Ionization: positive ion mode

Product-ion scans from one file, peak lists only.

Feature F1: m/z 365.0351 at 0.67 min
+++, >30%: 255.084 / 349.063 / 365.035
++, 5-30%: 197.081 / 215.091 / 233.102 / 350.066

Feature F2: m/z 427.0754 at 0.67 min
+++, >30%: 255.084 / 300.077 / 349.063 / 365.035 / 427.076
++, 5-30%: 197.081 / 215.091 / 233.102 / 350.066 / 364.025 / 366.039

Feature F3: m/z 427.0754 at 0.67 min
+++, >30%: 229.038 / 259.049 / 289.059 / 349.062
++, 5-30%: 211.027 / 247.049 / 271.049

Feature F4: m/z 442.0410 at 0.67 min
+++, >30%: 255.084 / 349.063 / 365.035 / 427.076 / 442.041
++, 5-30%: 197.081 / 215.091 / 233.102 / 350.066 / 364.025 / 366.039 / 428.079

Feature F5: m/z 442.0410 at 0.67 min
+++, >30%: 256.003 / 286.013 / 364.027
++, 5-30%: 55.935 / 92.028 / 228.008

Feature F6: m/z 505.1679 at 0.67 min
+++, >30%: 505.169

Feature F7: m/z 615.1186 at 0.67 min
+++, >30%: 137.059 / 234.990 / 489.084 / 519.097

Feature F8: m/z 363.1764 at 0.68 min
+++, >30%: 188.070 / 205.097
++, 5-30%: 189.073 / 206.100 / 363.176

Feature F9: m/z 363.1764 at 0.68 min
+++, >30%: 272.102 / 278.149 / 304.128 / 314.123 / 346.150 / 363.176
++, 5-30%: 246.123 / 290.112

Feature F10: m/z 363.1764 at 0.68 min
+++, >30%: 272.102 / 304.129 / 314.124 / 346.149 / 363.177
++, 5-30%: 246.123 / 278.148 / 290.112

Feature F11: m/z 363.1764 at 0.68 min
+++, >30%: 246.124 / 272.103 / 278.148 / 304.129 / 314.123 / 346.150 / 363.177

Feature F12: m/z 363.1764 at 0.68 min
+++, >30%: 272.102 / 304.128 / 346.151 / 363.178
